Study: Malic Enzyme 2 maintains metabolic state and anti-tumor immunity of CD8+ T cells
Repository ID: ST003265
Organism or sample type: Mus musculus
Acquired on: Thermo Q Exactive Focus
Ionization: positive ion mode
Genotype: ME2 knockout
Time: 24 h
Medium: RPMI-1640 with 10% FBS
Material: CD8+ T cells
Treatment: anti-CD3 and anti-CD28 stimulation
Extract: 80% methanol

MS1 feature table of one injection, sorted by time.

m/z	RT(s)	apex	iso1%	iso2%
308.886	765	1.1e5	-	-
128.954	766	2.0e6	-	-
104.992	767	1.6e6	-	-
202.922	767	3.4e5	-	-
162.929	767	2.3e5	-	-
74.096	769	2.4e6	-	-
268.893	772	2.6e5	-	-
130.086	773	2.9e5	-	-
383.400	773	2.1e5	-	-
182.090	776	1.3e6	-	-
101.071	776	1.1e6	5	-
190.993	776	3.1e5	-	-
204.940	776	1.8e5	-	-
212.975	777	1.8e5	-	-
98.071	779	1.5e5	-	-
244.932	780	1.4e5	-	-
153.991	780	1.3e5	-	-
336.326	780	1.2e5	-	-
176.128	783	4.3e5	-	-
147.113	783	1.7e5	-	-
158.013	784	2.0e6	-	-
132.066	784	2.0e6	-	-
110.027	784	8.9e5	-	-
132.077	786	1.5e6	-	-
148.043	786	1.4e5	-	-
84.044	787	5.4e5	-	-
88.076	789	8.6e5	-	-
147.077	789	7.4e5	-	-
90.055	789	3.8e5	-	-
170.012	789	3.1e5	-	-
143.082	789	2.3e5	-	-
231.182	790	3.1e5	-	-
146.165	791	7.5e5	-	-
177.025	791	1.4e5	-	-
253.999	793	2.9e5	-	-
175.017	793	2.2e5	-	-
298.984	793	1.8e5	-	-
229.980	793	1.3e5	-	-
146.081	793	1.2e5	-	-
326.042	793	1.1e5	-	-
